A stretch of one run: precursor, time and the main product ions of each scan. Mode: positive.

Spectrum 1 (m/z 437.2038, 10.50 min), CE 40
productMz = [437.201, 405.276, 369.199, 307.280, 302.215, 301.211, 300.949, 180.964, 124.938, 90.977]
h = [100, 4, 3, 3, 1, 12, 1, 1, 6, 5]

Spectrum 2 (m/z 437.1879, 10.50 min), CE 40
productMz = [405.277, 369.200, 307.280, 302.215, 301.211, 214.268, 214.228, 180.964, 124.938, 90.977]
h = [32, 19, 24, 5, 100, 6, 8, 6, 50, 39]

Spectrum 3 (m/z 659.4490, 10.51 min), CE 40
productMz = [659.447, 479.967, 347.184, 300.951, 170.072]
h = [100, 2, 7, 9, 1]

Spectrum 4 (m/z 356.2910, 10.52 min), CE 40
productMz = [356.292, 342.240, 288.922, 286.009, 269.978, 220.934, 215.136, 91.058, 90.977, 73.047]
h = [100, 11, 36, 12, 6, 32, 7, 19, 52, 22]

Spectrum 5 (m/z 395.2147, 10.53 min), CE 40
productMz = [328.230, 327.227, 214.251, 90.977]
h = [10, 100, 5, 9]

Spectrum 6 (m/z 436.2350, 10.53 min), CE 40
productMz = [405.280, 369.200, 306.277, 301.211, 214.141, 214.115, 152.948, 124.938, 90.977, 64.978]
h = [8, 7, 100, 36, 14, 12, 7, 35, 16, 7]

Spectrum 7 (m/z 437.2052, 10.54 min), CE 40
productMz = [437.202, 405.276, 369.198, 307.279, 301.211, 300.981, 180.964, 124.938, 90.977, 64.978]
h = [100, 3, 1, 1, 5, 1, 1, 7, 2, 1]

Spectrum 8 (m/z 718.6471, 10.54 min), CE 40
productMz = [710.770, 435.360, 414.396, 306.277, 300.954, 300.745, 259.315, 184.074, 57.059]
h = [13, 79, 5, 100, 30, 5, 4, 14, 5]

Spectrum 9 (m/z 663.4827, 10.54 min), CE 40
productMz = [663.478, 607.393, 551.328, 495.267, 439.204, 383.141, 351.215, 327.078, 300.967, 57.071]
h = [100, 3, 2, 2, 2, 3, 4, 4, 4, 4]

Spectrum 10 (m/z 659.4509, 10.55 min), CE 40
productMz = [659.446, 591.491, 403.205, 347.182, 300.980, 300.923, 73.901, 67.055]
h = [100, 2, 1, 8, 3, 1, 1, 1]

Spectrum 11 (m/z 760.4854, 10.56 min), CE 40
productMz = [437.204, 185.077, 184.073, 125.000, 124.938, 86.097, 60.081]
h = [15, 3, 100, 17, 7, 20, 3]

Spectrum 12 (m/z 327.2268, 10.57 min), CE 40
productMz = [327.227, 300.963, 215.207]
h = [100, 1, 3]

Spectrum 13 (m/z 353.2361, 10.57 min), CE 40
productMz = [340.222, 339.220, 322.213, 321.210, 214.040, 128.986, 110.975, 71.952, 56.968, 56.965]
h = [8, 100, 6, 68, 3, 2, 4, 3, 2, 15]

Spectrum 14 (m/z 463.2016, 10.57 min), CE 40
productMz = [463.202, 395.214, 328.230, 327.226, 158.964, 90.977]
h = [3, 12, 6, 100, 2, 23]

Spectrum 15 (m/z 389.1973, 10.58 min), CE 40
productMz = [389.197, 357.067, 343.213, 325.198, 300.958, 287.006, 184.890, 142.846, 91.058, 73.047]
h = [100, 7, 2, 2, 6, 2, 2, 2, 2, 3]

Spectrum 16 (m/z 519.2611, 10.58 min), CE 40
productMz = [519.260, 503.227, 460.252, 300.952, 299.060, 281.295, 251.137, 105.110, 104.107, 86.097]
h = [100, 1, 1, 1, 1, 1, 1, 1, 2, 1]

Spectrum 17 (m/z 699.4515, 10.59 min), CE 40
productMz = [699.443, 632.468, 631.465, 395.215, 328.231, 327.227, 300.955, 90.977]
h = [8, 3, 20, 6, 5, 100, 3, 4]

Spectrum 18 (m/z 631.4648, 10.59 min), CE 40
productMz = [328.230, 327.227, 300.969, 81.070]
h = [3, 100, 6, 2]

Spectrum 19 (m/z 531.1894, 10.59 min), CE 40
productMz = [463.202, 395.215, 328.229, 327.227, 300.963, 226.952, 214.269, 214.242, 158.965, 90.977]
h = [38, 32, 4, 100, 7, 6, 9, 15, 5, 32]

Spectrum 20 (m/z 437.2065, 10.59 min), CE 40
productMz = [437.200, 405.275, 369.197, 301.211, 300.961, 180.964, 124.938, 90.977, 64.978]
h = [100, 2, 1, 3, 1, 1, 6, 1, 5]

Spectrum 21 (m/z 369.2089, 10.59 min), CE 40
productMz = [369.208, 355.193, 341.254, 338.186, 337.182, 335.167, 333.150, 323.243, 305.233, 301.212]
h = [13, 74, 90, 12, 100, 39, 12, 49, 11, 12]

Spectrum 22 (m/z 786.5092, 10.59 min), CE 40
productMz = [184.073, 125.000, 86.097, 60.081]
h = [100, 18, 20, 3]

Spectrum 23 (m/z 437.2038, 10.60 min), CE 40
productMz = [437.199, 405.274, 369.199, 301.212, 300.958, 180.963, 132.987, 124.938, 90.977, 64.978]
h = [100, 1, 1, 4, 2, 1, 1, 6, 2, 5]

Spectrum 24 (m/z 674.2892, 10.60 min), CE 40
productMz = [674.298, 328.229, 327.225, 302.217, 300.968, 231.133, 102.022, 84.119]
h = [100, 15, 12, 10, 19, 10, 11, 7]

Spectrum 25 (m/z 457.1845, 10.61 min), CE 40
productMz = [457.182, 389.197, 328.232, 327.227, 300.984, 300.940, 90.977]
h = [56, 20, 3, 46, 6, 5, 100]

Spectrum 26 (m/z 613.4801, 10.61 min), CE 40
productMz = [613.481, 306.224, 300.961, 202.134, 67.055]
h = [100, 1, 1, 1, 1]

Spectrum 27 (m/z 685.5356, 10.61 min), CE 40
productMz = [574.636, 381.294, 328.229, 327.227, 300.977, 214.044, 214.018, 170.092, 75.972]
h = [2, 6, 7, 100, 7, 12, 19, 2, 2]

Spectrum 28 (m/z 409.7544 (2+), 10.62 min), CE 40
productMz = [502.329, 501.316, 500.314, 337.205, 335.189, 319.195, 317.179, 163.015, 86.097, 81.070]
h = [62, 18, 58, 61, 20, 81, 100, 22, 67, 21]

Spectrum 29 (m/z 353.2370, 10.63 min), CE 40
productMz = [341.236, 340.223, 339.221, 322.214, 321.210, 149.012, 131.001, 110.975, 57.071, 56.966]
h = [4, 9, 100, 7, 66, 6, 5, 4, 4, 23]

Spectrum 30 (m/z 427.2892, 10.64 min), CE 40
productMz = [427.292, 361.279, 162.031, 161.029, 151.045, 133.035, 131.019, 115.024, 109.065, 103.024]
h = [43, 5, 8, 100, 5, 36, 4, 4, 4, 4]

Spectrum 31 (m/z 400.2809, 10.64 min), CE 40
productMz = [368.247, 340.252, 333.294, 332.292, 300.985, 300.941, 128.953, 90.977, 84.960, 64.978]
h = [7, 5, 5, 62, 6, 4, 3, 100, 4, 3]

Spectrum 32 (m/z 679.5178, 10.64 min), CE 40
productMz = [679.517, 397.261, 367.208, 359.247, 355.251, 341.236, 339.221, 323.226, 321.209, 56.966]
h = [66, 11, 5, 23, 7, 100, 49, 31, 31, 24]

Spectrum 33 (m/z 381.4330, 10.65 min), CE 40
productMz = [300.968, 214.981, 214.954]
h = [50, 66, 100]

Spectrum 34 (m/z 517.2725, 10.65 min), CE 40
productMz = [415.229, 382.300, 381.298, 300.950, 263.257, 262.253, 158.964, 104.107, 90.977, 88.998]
h = [26, 4, 100, 3, 2, 7, 36, 7, 82, 9]

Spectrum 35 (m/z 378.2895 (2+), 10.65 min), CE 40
productMz = [378.289, 341.236, 323.226, 245.159, 223.049, 149.012, 131.002, 112.028, 71.086, 57.071]
h = [100, 28, 14, 13, 11, 14, 18, 22, 10, 15]

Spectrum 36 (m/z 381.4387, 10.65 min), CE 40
productMz = [300.980, 213.473]
h = [16, 100]

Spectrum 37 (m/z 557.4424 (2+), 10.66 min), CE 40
productMz = [539.522, 378.791, 378.288, 341.236, 323.225, 245.158, 223.049, 149.012, 131.002, 112.028]
h = [8, 33, 100, 21, 9, 8, 9, 8, 10, 15]

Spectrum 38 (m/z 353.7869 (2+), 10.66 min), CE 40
productMz = [366.268, 353.786, 341.236, 339.221, 321.210, 220.656, 149.012, 131.002, 57.071, 56.966]
h = [27, 100, 26, 23, 15, 17, 27, 26, 23, 16]

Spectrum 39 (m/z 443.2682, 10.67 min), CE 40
productMz = [443.267, 397.262, 359.247, 355.251, 342.239, 341.236, 323.226, 131.001, 112.991, 56.965]
h = [26, 18, 17, 5, 7, 100, 38, 4, 5, 17]

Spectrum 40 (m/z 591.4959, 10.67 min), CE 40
productMz = [591.495, 504.342, 339.221, 335.255, 313.273, 300.945, 282.279, 215.889, 81.070, 57.071]
h = [100, 1, 2, 1, 1, 1, 1, 1, 1, 2]

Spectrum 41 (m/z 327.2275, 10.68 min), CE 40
productMz = [327.227, 313.204, 310.310, 60.958, 57.071]
h = [100, 1, 1, 1, 1]

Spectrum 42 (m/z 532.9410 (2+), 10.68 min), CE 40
productMz = [465.250, 378.791, 378.289, 341.236, 323.226, 245.158, 223.049, 149.012, 131.002, 112.028]
h = [14, 31, 100, 21, 9, 8, 9, 9, 11, 15]

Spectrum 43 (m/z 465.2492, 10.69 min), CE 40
productMz = [465.247, 423.237, 419.244, 409.223, 391.213, 214.022, 213.986, 198.989, 166.962, 97.026]
h = [100, 6, 11, 16, 70, 12, 8, 53, 8, 10]

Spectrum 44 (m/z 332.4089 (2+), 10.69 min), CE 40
productMz = [300.980, 300.943, 215.961, 215.937, 215.515]
h = [23, 23, 100, 22, 22]

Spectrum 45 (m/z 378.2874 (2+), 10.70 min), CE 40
productMz = [378.288, 368.301, 350.290, 341.236, 323.226, 245.159, 149.012, 131.002, 112.028, 57.071]
h = [100, 10, 11, 23, 11, 10, 12, 14, 18, 14]

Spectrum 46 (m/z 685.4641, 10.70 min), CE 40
productMz = [421.132, 327.227, 300.975]
h = [41, 53, 100]

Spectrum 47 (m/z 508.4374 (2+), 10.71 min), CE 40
productMz = [508.437, 366.268, 354.288, 353.786, 348.258, 341.236, 323.225, 149.012, 131.002, 71.086]
h = [9, 18, 34, 100, 5, 16, 5, 15, 14, 5]

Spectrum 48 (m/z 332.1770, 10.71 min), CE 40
productMz = [300.970, 287.786, 215.918, 215.897, 215.877, 215.858]
h = [88, 36, 50, 87, 100, 36]

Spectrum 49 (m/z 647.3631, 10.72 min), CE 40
productMz = [647.362, 391.304, 300.987, 300.943, 242.948, 91.957, 71.931, 71.926, 69.070]
h = [100, 1, 2, 3, 1, 1, 2, 3, 1]

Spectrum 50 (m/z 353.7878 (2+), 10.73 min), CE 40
productMz = [366.268, 353.786, 341.236, 310.310, 220.656, 149.012, 131.002, 71.086, 57.071, 56.966]
h = [27, 100, 26, 10, 15, 29, 29, 13, 20, 17]

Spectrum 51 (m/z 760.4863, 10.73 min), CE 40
productMz = [760.479, 438.207, 437.204, 185.077, 184.073, 142.948, 125.000, 124.938, 86.097, 60.081]
h = [35, 4, 57, 4, 100, 6, 16, 23, 20, 4]

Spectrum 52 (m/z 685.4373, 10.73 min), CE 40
productMz = [685.442, 421.134, 300.977, 76.164, 76.156]
h = [100, 1, 2, 1, 2]

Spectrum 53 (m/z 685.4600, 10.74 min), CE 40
productMz = [670.412, 421.135, 327.225, 300.953]
h = [34, 43, 31, 100]

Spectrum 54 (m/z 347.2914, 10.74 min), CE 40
productMz = [347.292, 300.985, 300.942, 270.710, 185.045, 170.021, 123.044, 96.984, 80.948, 56.966]
h = [100, 2, 2, 1, 1, 1, 1, 1, 1, 1]

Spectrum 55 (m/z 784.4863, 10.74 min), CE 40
productMz = [186.078, 185.077, 184.073, 142.948, 125.000, 124.938, 98.985, 86.097, 60.082]
h = [2, 4, 100, 3, 17, 10, 2, 21, 3]

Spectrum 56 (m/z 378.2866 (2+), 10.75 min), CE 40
productMz = [396.297, 378.288, 368.301, 350.290, 348.275, 341.236, 149.012, 131.002, 112.028, 57.071]
h = [17, 100, 23, 30, 10, 19, 11, 11, 13, 12]

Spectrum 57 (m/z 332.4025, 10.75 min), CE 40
productMz = [300.984, 300.944, 297.758]
h = [100, 69, 35]

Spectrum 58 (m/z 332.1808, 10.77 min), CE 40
productMz = [300.988, 300.950, 270.916, 215.935, 215.909, 215.889, 215.869, 215.843, 198.793, 169.006]
h = [28, 68, 23, 25, 57, 100, 69, 29, 27, 24]

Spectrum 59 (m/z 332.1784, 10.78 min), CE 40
productMz = [300.961, 110.890, 100.034, 99.010, 52.001]
h = [100, 11, 12, 12, 12]

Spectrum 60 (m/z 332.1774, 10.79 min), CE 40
productMz = [300.959, 215.515, 215.487, 95.990, 62.392]
h = [27, 100, 17, 9, 14]

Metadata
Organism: Triticum aestivum
MS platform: Thermo Q Exactive HF-X Orbitrap
Sample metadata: extract: 80% methanol; method: positive polarity, C18; strain: Zhengmai 7698; material: grain; chromatography: Reversed phase; Thermo Hypersil GOLD C18 (100 x 2.1mm, 1.9um); sample source: wheat grains
Data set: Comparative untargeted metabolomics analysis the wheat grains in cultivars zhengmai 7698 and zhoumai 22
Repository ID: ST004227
